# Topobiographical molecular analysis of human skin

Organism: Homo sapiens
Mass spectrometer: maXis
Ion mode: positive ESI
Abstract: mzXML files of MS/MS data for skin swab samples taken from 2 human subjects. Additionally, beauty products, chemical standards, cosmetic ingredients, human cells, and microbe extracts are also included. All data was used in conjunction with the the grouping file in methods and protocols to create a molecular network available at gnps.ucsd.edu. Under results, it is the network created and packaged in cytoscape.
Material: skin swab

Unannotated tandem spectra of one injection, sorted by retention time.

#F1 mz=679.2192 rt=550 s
  [337.1028, 46%]
  [338.1057, 8%]
  [365.1333, 100%]
  [366.1366, 20%]
  [367.1406, 2%]

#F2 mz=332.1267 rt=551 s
  [93.0661, 5%]
  [105.0324, 31%]
  [106.0354, 7%]
  [141.1149, 4%]
  [149.0573, 100%]
  [150.0619, 10%]
  [151.0634, 3%]
  [162.9073, 5%]
  [184.8868, 4%]
  [270.8618, 5%]
  [278.2320, 4%]
  [315.1266, 4%]

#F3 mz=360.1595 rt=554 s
  [105.0321, 18%]
  [163.0736, 100%]
  [164.0764, 12%]

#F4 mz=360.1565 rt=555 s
  [105.0323, 28%]
  [106.0335, 7%]
  [107.9619, 6%]
  [111.9200, 2%]
  [123.9377, 2%]
  [137.0541, 3%]
  [149.0602, 2%]
  [153.0897, 2%]
  [162.9353, 2%]
  [163.0737, 100%]
  [164.0764, 11%]
  [165.0754, 2%]
  [192.9426, 3%]
  [358.2620, 2%]
  [358.3109, 3%]

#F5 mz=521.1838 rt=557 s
  [105.0358, 58%]
  [107.9635, 70%]
  [123.9399, 61%]
  [177.0875, 70%]
  [184.8887, 64%]
  [221.1397, 61%]
  [243.2119, 61%]
  [250.1754, 73%]
  [265.9562, 67%]
  [338.1121, 61%]
  [350.8422, 61%]
  [352.8897, 67%]
  [365.1342, 100%]
  [473.8286, 58%]
  [477.3110, 45%]
  [496.8261, 58%]
  [518.4564, 67%]
  [518.9953, 67%]

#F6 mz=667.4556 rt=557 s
  [115.1092, 15%]
  [117.0891, 7%]
  [173.1510, 15%]
  [245.0356, 5%]
  [270.2224, 7%]
  [366.1356, 10%]
  [366.2961, 5%]
  [371.2424, 6%]
  [655.9960, 10%]
  [656.5002, 15%]
  [658.4675, 6%]
  [658.9725, 9%]
  [659.4705, 7%]
  [664.5103, 100%]
  [665.0107, 74%]
  [665.3199, 7%]
  [665.5134, 34%]
  [665.9332, 6%]

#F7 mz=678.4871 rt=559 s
  [337.1035, 64%]
  [338.1058, 9%]
  [365.1340, 100%]
  [366.1369, 18%]
  [367.1382, 3%]

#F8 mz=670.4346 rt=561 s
  [115.1088, 7%]
  [169.1244, 3%]
  [173.1507, 7%]
  [174.1560, 3%]
  [231.1944, 3%]
  [243.1810, 3%]
  [311.2213, 3%]
  [369.2624, 3%]
  [371.2367, 3%]
  [658.4714, 6%]
  [659.4697, 5%]
  [666.8207, 4%]
  [666.9080, 3%]
  [666.9866, 83%]
  [667.4884, 100%]
  [667.9894, 63%]
  [668.2352, 3%]
  [668.4923, 22%]

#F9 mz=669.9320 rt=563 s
  [117.0894, 7%]
  [217.0960, 4%]
  [231.1940, 6%]
  [243.1669, 4%]
  [251.1857, 5%]
  [301.7208, 6%]
  [313.1984, 4%]
  [365.1422, 6%]
  [504.8525, 4%]
  [601.4156, 5%]
  [658.4788, 6%]
  [658.9686, 6%]
  [659.3709, 4%]
  [665.5084, 5%]
  [666.9875, 83%]
  [667.3148, 4%]
  [667.4894, 100%]
  [667.9891, 39%]

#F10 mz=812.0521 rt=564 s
  [115.0716, 10%]
  [115.1086, 15%]
  [149.1402, 11%]
  [173.1526, 10%]
  [176.1377, 12%]
  [283.2566, 17%]
  [285.2734, 10%]
  [304.9712, 11%]
  [359.2635, 11%]
  [365.1389, 21%]
  [402.0074, 10%]
  [658.9932, 10%]
  [778.5984, 12%]
  [802.1067, 10%]
  [802.3995, 11%]
  [809.6124, 100%]
  [809.7012, 13%]
  [810.1151, 96%]

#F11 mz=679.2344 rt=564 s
  [107.9676, 2%]
  [176.1351, 2%]
  [179.1293, 2%]
  [214.1532, 2%]
  [269.7156, 2%]
  [337.1035, 56%]
  [338.1059, 14%]
  [339.1144, 4%]
  [365.1328, 100%]
  [366.1369, 23%]
  [367.1421, 7%]
  [368.1357, 2%]
  [676.3673, 2%]
  [677.4570, 2%]

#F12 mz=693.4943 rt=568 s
  [107.9649, 93%]
  [115.0717, 52%]
  [115.1078, 52%]
  [159.1384, 84%]
  [173.1513, 89%]
  [175.1156, 52%]
  [233.1685, 75%]
  [301.2126, 57%]
  [312.2185, 52%]
  [316.1796, 55%]
  [364.2365, 55%]
  [365.1277, 68%]
  [454.8381, 52%]
  [619.4638, 55%]
  [685.5208, 95%]
  [685.9997, 86%]
  [691.4557, 84%]
  [691.8572, 100%]

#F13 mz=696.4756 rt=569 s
  [115.1067, 7%]
  [157.1133, 7%]
  [173.1489, 11%]
  [206.8986, 9%]
  [216.1715, 9%]
  [251.2049, 7%]
  [337.1054, 8%]
  [365.1316, 9%]
  [368.9147, 8%]
  [381.1099, 18%]
  [523.0800, 7%]
  [559.3715, 7%]
  [685.5114, 12%]
  [686.0402, 9%]
  [693.5292, 100%]
  [693.8554, 14%]
  [694.0272, 41%]
  [694.5330, 40%]

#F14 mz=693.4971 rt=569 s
  [115.1101, 83%]
  [117.0903, 58%]
  [173.1499, 70%]
  [175.1321, 42%]
  [233.1729, 42%]
  [298.7388, 31%]
  [301.7095, 32%]
  [381.1086, 45%]
  [465.7960, 37%]
  [613.9387, 35%]
  [661.4438, 39%]
  [664.6094, 31%]
  [685.0214, 100%]
  [685.5126, 92%]
  [686.5088, 36%]
  [687.4926, 30%]
  [687.9160, 30%]
  [691.0330, 31%]

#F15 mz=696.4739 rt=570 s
  [117.0901, 11%]
  [173.1488, 34%]
  [174.1568, 7%]
  [175.1292, 8%]
  [231.1901, 10%]
  [233.1741, 9%]
  [269.7223, 7%]
  [337.1028, 10%]
  [365.1296, 12%]
  [445.3056, 8%]
  [685.0143, 30%]
  [685.5077, 8%]
  [686.0329, 8%]
  [687.4861, 7%]
  [693.5306, 94%]
  [694.0315, 100%]
  [694.1992, 14%]
  [694.5308, 45%]

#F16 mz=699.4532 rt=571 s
  [173.1507, 6%]
  [309.2761, 14%]
  [330.7379, 5%]
  [337.0988, 6%]
  [365.1366, 5%]
  [369.2631, 6%]
  [445.3202, 7%]
  [448.2937, 5%]
  [687.4744, 7%]
  [687.5063, 7%]
  [687.9993, 8%]
  [688.5839, 5%]
  [695.5302, 7%]
  [696.0068, 78%]
  [696.5067, 100%]
  [697.0105, 62%]
  [697.1999, 8%]
  [697.5129, 13%]

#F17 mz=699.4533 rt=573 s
  [115.1097, 7%]
  [173.1516, 6%]
  [243.1738, 3%]
  [272.1935, 5%]
  [311.2234, 4%]
  [337.1086, 4%]
  [371.2452, 4%]
  [445.3189, 5%]
  [687.9883, 4%]
  [688.5090, 3%]
  [696.0082, 56%]
  [696.2065, 3%]
  [696.5084, 100%]
  [696.6065, 4%]
  [696.9156, 3%]
  [697.0111, 59%]
  [697.2256, 6%]
  [697.5095, 26%]

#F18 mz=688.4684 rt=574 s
  [115.1083, 36%]
  [173.1528, 94%]
  [214.1523, 28%]
  [231.1924, 26%]
  [233.1701, 70%]
  [269.7112, 25%]
  [289.2365, 24%]
  [317.1880, 24%]
  [327.7532, 40%]
  [337.1068, 34%]
  [365.1379, 40%]
  [371.2325, 24%]
  [408.3229, 24%]
  [544.3795, 24%]
  [685.0193, 62%]
  [685.5162, 100%]
  [686.0166, 42%]
  [686.5744, 31%]

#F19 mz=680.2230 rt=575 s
  [115.1104, 3%]
  [173.1500, 2%]
  [283.2587, 3%]
  [337.1030, 44%]
  [338.1073, 6%]
  [365.1338, 100%]
  [366.1370, 25%]
  [367.1391, 4%]

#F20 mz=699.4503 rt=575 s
  [173.1509, 8%]
  [309.2742, 4%]
  [312.2182, 4%]
  [330.2363, 5%]
  [337.1065, 4%]
  [365.1353, 4%]
  [371.2299, 4%]
  [387.2660, 4%]
  [428.2989, 7%]
  [429.2846, 4%]
  [487.3168, 4%]
  [545.3670, 4%]
  [687.9902, 4%]
  [695.8544, 4%]
  [696.0079, 62%]
  [696.5077, 100%]
  [697.0104, 71%]
  [697.5160, 15%]

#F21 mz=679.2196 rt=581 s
  [105.0358, 2%]
  [129.0672, 2%]
  [185.1151, 3%]
  [185.1368, 2%]
  [284.2609, 4%]
  [301.2194, 4%]
  [335.1720, 2%]
  [337.1025, 68%]
  [338.1048, 13%]
  [365.1332, 100%]
  [366.1381, 22%]
  [367.1427, 5%]
  [663.4492, 3%]

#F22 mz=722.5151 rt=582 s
  [107.9669, 51%]
  [115.1106, 42%]
  [117.0864, 59%]
  [173.1517, 100%]
  [177.1160, 41%]
  [231.1899, 41%]
  [233.1727, 42%]
  [282.9480, 44%]
  [301.2125, 47%]
  [307.2690, 42%]
  [357.2806, 44%]
  [365.1329, 41%]
  [367.2668, 41%]
  [381.1089, 54%]
  [655.8231, 42%]
  [719.6031, 53%]
  [720.5413, 64%]
  [720.6257, 46%]

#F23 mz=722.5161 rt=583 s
  [101.0900, 29%]
  [115.1097, 54%]
  [117.0887, 59%]
  [173.1525, 100%]
  [175.1300, 41%]
  [295.2589, 30%]
  [327.7626, 30%]
  [337.1014, 43%]
  [365.1312, 57%]
  [381.1058, 64%]
  [540.2012, 33%]
  [714.0374, 72%]
  [714.5356, 36%]
  [715.0760, 32%]
  [717.0125, 51%]
  [720.1934, 34%]
  [720.8614, 37%]
  [721.0029, 29%]

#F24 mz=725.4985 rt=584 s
  [115.1085, 6%]
  [173.1489, 4%]
  [231.1924, 4%]
  [233.1729, 4%]
  [243.1753, 4%]
  [311.2110, 5%]
  [337.0999, 10%]
  [365.1333, 6%]
  [382.1117, 4%]
  [714.0405, 4%]
  [714.5395, 3%]
  [718.0192, 3%]
  [722.3320, 8%]
  [722.5509, 100%]
  [722.8972, 4%]
  [723.0547, 58%]
  [723.2063, 6%]
  [723.5524, 38%]

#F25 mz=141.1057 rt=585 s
  [99.0633, 10%]
  [112.0855, 100%]
  [113.0904, 20%]
  [114.9565, 11%]
  [115.9637, 9%]
  [127.9740, 10%]

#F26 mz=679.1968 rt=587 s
  [141.1126, 2%]
  [163.0774, 2%]
  [202.9793, 2%]
  [214.1475, 3%]
  [233.1756, 2%]
  [337.1024, 52%]
  [338.1042, 9%]
  [339.1075, 5%]
  [347.2763, 3%]
  [356.8221, 3%]
  [359.2599, 2%]
  [365.1336, 100%]
  [366.1384, 22%]
  [367.1424, 4%]
  [395.3109, 2%]
  [463.3593, 2%]
  [467.8492, 2%]
  [676.3572, 2%]

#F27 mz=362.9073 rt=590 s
  [105.0323, 56%]
  [106.0349, 16%]
  [151.0963, 8%]
  [158.9633, 26%]
  [163.0732, 100%]
  [164.0754, 67%]
  [165.0746, 15%]
  [195.0813, 10%]
  [226.9484, 6%]
  [243.1001, 7%]
  [263.2346, 9%]

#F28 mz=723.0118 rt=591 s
  [115.1088, 35%]
  [117.0888, 37%]
  [173.1503, 100%]
  [174.1588, 21%]
  [233.1751, 34%]
  [242.9268, 21%]
  [269.7170, 29%]
  [270.2214, 20%]
  [283.2571, 23%]
  [298.7416, 27%]
  [337.1058, 31%]
  [427.2999, 20%]
  [714.0410, 58%]
  [714.5469, 29%]
  [715.0450, 23%]
  [716.5137, 21%]
  [721.2298, 29%]
  [721.3233, 23%]

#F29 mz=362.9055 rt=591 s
  [105.0319, 54%]
  [106.0346, 9%]
  [129.9858, 8%]
  [141.1133, 9%]
  [151.0939, 8%]
  [158.9631, 23%]
  [163.0730, 100%]
  [164.0769, 23%]
  [165.0766, 17%]
  [186.9755, 8%]
  [225.8896, 9%]
  [226.9520, 9%]
  [243.0984, 21%]
  [244.0953, 8%]
  [281.1682, 9%]

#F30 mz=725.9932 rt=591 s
  [115.1121, 13%]
  [117.0885, 9%]
  [173.1506, 17%]
  [174.1548, 10%]
  [291.2313, 8%]
  [337.0963, 9%]
  [338.0997, 9%]
  [365.1285, 8%]
  [369.2610, 8%]
  [427.2999, 9%]
  [714.0259, 11%]
  [714.0768, 7%]
  [714.5270, 20%]
  [716.5182, 10%]
  [722.5485, 75%]
  [723.0513, 100%]
  [723.5581, 54%]
  [724.0569, 28%]

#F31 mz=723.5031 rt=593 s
  [115.1129, 78%]
  [118.0907, 41%]
  [159.1332, 36%]
  [173.1504, 100%]
  [174.1564, 59%]
  [226.9520, 59%]
  [231.1953, 73%]
  [237.1758, 36%]
  [301.2261, 38%]
  [337.1057, 63%]
  [371.2383, 45%]
  [381.1037, 73%]
  [487.3328, 50%]
  [554.4335, 50%]
  [600.2907, 44%]
  [714.0298, 53%]
  [717.0256, 70%]
  [721.3084, 56%]

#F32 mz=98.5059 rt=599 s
  [90.0058, 100%]
  [91.0062, 69%]
  [95.9518, 47%]

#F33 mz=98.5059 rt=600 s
  [90.0075, 100%]
  [96.9592, 33%]
